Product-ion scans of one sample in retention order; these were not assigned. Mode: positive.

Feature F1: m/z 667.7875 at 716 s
667.7878  100 / 311.2925  1 /
648.0952  1 / 583.3982  1

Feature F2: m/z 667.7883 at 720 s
667.7876  100 / 117.0908  1

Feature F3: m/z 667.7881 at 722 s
667.7874  100 / 389.2455  1 /
380.2462  1

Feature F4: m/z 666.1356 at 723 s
495.2656  100 / 551.3281  92 /
496.2682  61 / 439.2043  51 /
607.3875  42 / 552.3301  31 /
608.3922  22 / 663.4484  20 /
440.2092  19 / 664.4481  17 /
409.2682  14 / 496.3206  12 /
389.2578  12 / 311.2973  11 /
175.1337  11 / 467.3004  11 /
215.1422  11 / 137.0574  10 /
497.2654  10 / 663.3601  9

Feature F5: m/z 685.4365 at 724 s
685.4360  100 / 667.4509  1

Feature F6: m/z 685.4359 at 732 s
685.4374  100 / 667.4520  4 /
683.4337  2 / 667.8090  2 /
668.1237  2 / 255.1183  2 /
123.0403  1 / 233.1137  1 /
380.2444  1 / 239.0865  1 /
237.1056  1 / 223.0896  1 /
183.0582  1 / 329.1560  1 /
197.0777  1 / 385.1834  1 /
447.2928  1 / 221.1113  1 /
397.1811  1

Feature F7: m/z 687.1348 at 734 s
687.1355  100 / 685.4349  40 /
685.6146  1 / 467.3130  1 /
447.2935  1 / 329.1564  1 /
253.1389  1 / 217.1025  1 /
683.6350  1 / 667.4451  1 /
255.1182  1 / 209.0747  1 /
438.7852  1 / 307.1544  1 /
667.8068  1 / 685.5710  1 /
684.4280  1

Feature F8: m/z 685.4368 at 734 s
685.4356  100 / 181.0824  4 /
683.4310  4 / 389.2508  3 /
380.2463  3 / 683.3481  2 /
255.1169  2 / 560.5306  2 /
281.1370  2 / 233.1151  2 /
467.2987  2 / 117.0908  2 /
193.0848  2 / 254.1419  2 /
667.4534  2 / 505.3347  2 /
239.0845  2 / 223.0933  2 /
209.0776  2 / 496.8301  2 /
322.2031  2 / 177.0920  2 /
197.0726  2 / 313.1958  2

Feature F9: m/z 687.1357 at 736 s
687.1343  100 / 685.4367  28 /
685.5579  1 / 409.2657  1 /
685.3230  1 / 123.0428  1

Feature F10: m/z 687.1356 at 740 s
687.1354  100 / 685.4371  12 /
447.2894  1

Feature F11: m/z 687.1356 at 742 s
687.1352  100 / 685.4361  10 /
447.2897  1

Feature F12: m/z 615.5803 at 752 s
615.5798  100 / 181.0820  5 /
197.0765  3 / 137.0560  2 /
613.5141  2 / 123.0407  2 /
329.1518  2 / 217.1061  1 /
179.0675  1 / 345.1470  1 /
195.1005  1 / 613.4564  1 /
255.1152  1 / 259.1294  1 /
369.1826  1 / 613.3218  1 /
223.0950  1 / 425.1731  1

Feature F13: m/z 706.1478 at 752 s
706.1465  100 / 687.1365  14 /
686.7994  9 / 687.4753  7 /
211.0903  2 / 123.0400  2 /
369.1855  2 / 255.1166  2 /
351.2151  2 / 351.1709  2 /
391.1680  2 / 687.7957  2 /
329.1577  2

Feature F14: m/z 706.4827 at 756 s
706.4824  100 / 237.1060  1 /
687.1329  1 / 687.4678  1 /
181.0822  1 / 686.8104  1 /
554.8748  1 / 409.2667  1 /
331.2099  1 / 123.0430  1 /
197.0788  1 / 447.2961  1 /
438.2756  1 / 467.8133  1 /
703.5216  1 / 526.3748  1 /
137.0567  1 / 704.5129  1 /
389.2512  1

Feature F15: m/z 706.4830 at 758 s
706.4826  100 / 409.2669  1 /
687.1375  1 / 181.0835  1 /
496.3326  1 / 137.0591  1 /
193.0843  1 / 505.3322  1 /
351.2184  1 / 438.2886  1 /
197.0734  1

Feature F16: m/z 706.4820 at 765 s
706.4825  100 / 706.1478  93 /
706.8169  70 / 706.6216  1 /
706.2620  1 / 705.9369  1 /
706.3480  1 / 705.4730  1 /
706.6926  1 / 706.0394  1

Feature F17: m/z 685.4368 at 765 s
685.4361  100 / 683.4224  10 /
683.6309  9 / 683.3607  8 /
683.4820  5 / 253.1009  5 /
329.1513  5 / 255.1152  5 /
197.0744  5 / 439.2259  5 /
423.1949  4 / 683.5340  4 /
341.1607  4 / 123.0395  4 /
291.1588  4 / 311.1492  4

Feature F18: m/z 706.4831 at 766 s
706.4824  100 / 706.1482  84 /
706.8179  66 / 706.3249  1 /
706.7381  1 / 706.6703  1 /
705.7977  1 / 705.6359  1

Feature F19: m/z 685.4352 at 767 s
685.4357  100 / 123.0416  15 /
683.6329  14 / 237.1076  6 /
197.0741  6 / 209.0757  5 /
683.4238  5 / 279.1526  4 /
351.1759  4 / 163.0729  4 /
239.1185  4 / 379.2415  4 /
211.0966  3 / 683.3573  3

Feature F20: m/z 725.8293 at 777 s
725.8311  100 / 685.4364  27 /
686.4412  13 / 706.1492  10 /
706.4840  8 / 706.8053  5 /
707.1459  3 / 237.1073  3 /
707.4965  3 / 323.1395  2 /
661.5355  2 / 209.0770  2 /
687.4191  2 / 496.3218  2 /
181.0834  2 / 137.0580  2 /
369.1843  2 / 123.0422  2 /
235.1277  2 / 207.1010  2 /
421.2270  1 / 319.1866  1 /
467.3084  1 / 163.0691  1

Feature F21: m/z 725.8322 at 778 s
725.8290  100 / 685.4374  16 /
706.4850  8 / 686.4441  8 /
706.1504  7 / 706.8172  5 /
687.4442  2 / 723.4444  2 /
707.1505  2 / 237.1103  2 /
495.2629  2 / 281.1348  1 /
496.3399  1 / 397.1796  1 /
438.2867  1 / 223.0898  1 /
661.5226  1

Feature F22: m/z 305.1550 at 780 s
305.1542  100 / 303.1381  14 /
251.1257  4 / 247.0874  4

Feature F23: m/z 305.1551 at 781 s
305.1552  100 / 303.1432  10 /
249.1159  5 / 247.0951  3 /
212.2326  3

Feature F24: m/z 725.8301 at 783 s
725.8287  100 / 685.4361  8 /
686.4328  3 / 706.4811  2 /
706.1516  1 / 380.2375  1 /
438.2898  1 / 409.2677  1 /
706.8167  1 / 496.8326  1 /
313.1937  1 / 583.8985  1 /
123.0407  1 / 496.3433  1 /
323.1382  1 / 526.3487  1 /
687.4451  1 / 235.1278  1 /
311.1045  1

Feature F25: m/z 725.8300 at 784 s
725.8300  100 / 685.4377  5 /
686.4387  3 / 438.2878  2 /
409.2640  1 / 117.0924  1 /
723.4916  1 / 706.8190  1 /
351.2212  1 / 706.4808  1 /
661.5370  1 / 525.3504  1 /
505.3338  1 / 496.8381  1 /
723.4421  1 / 706.1468  1 /
447.2960  1 / 121.0615  1 /
367.1711  1 / 679.4789  1 /
467.3033  1 / 323.1456  1 /
621.4097  1

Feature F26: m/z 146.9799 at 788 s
64.9329  100 / 62.9358  91 /
121.9668  60 / 123.9642  49 /
133.9603  35 / 131.9616  26 /
105.9558  17 / 103.9572  16 /
62.9073  2 / 122.9706  2 /
80.9451  2

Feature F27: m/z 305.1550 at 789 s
305.1551  100 / 167.9938  16 /
303.1382  11 / 212.2359  9 /
91.0566  8 / 213.2424  4

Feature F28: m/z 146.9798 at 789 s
62.9356  100 / 64.9333  98 /
121.9667  79 / 123.9648  67 /
131.9616  36 / 133.9605  34 /
103.9576  21 / 105.9555  19 /
122.9693  4 / 107.0728  3 /
122.0982  3 / 132.9658  2 /
124.9688  1 / 106.0665  1 /
132.0679  1 / 120.0804  1 /
82.9417  1 / 130.0642  1 /
79.0577  1 / 104.9558  1 /
109.0776  1

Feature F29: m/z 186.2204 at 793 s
116.9730  100 / 126.9683  49 /
118.9684  39 / 98.9644  22 /
128.9635  22 / 114.9575  16 /
148.9618  11 / 127.9743  9 /
150.9567  9 / 100.9603  9 /
115.9660  8 / 117.9787  8 /
84.9472  7 / 130.9512  6 /
119.9734  5 / 117.9611  5 /
102.9581  4 / 120.9670  4 /
75.9498  4 / 129.9683  4 /
116.9524  3 / 149.9646  3 /
158.9583  3 / 101.9673  3 /
132.9478  3 / 132.9664  3 /
99.9705  3 / 85.9447  2

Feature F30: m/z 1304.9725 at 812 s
701.9620  100 / 703.9617  34 /
711.9578  17 / 683.9535  16 /
1304.9678  15 / 702.9669  12 /
713.9591  12 / 685.9518  8 /
686.9423  5

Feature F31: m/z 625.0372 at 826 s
622.0284  100 / 623.0316  17 /
540.0055  12 / 477.9889  4 /
558.0161  4 / 475.9927  2 /
393.9682  2 / 455.9862  2 /
413.9758  2 / 541.0092  1 /
415.9704  1 / 331.9517  1

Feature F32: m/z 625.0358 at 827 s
622.0291  100 / 623.0320  18 /
540.0060  11 / 477.9881  4 /
558.0166  4 / 393.9685  2 /
475.9928  2 / 455.9871  2 /
541.0092  2 / 415.9711  2 /
413.9743  1 / 331.9516  1

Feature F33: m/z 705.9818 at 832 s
644.0125  100 / 705.9855  16 /
645.0069  16 / 622.0183  11 /
685.9636  7 / 602.0259  5

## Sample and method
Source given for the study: food metagenome
Instrument: maXis
Run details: method: C18 RP-UHPLC, Bruker maXis Impact Q-TOF, positive mode LC-MS/MS; extract: ethanol; material: food and beverage
Project: Global Foodomics dataset 3500
Tags: food
MassIVE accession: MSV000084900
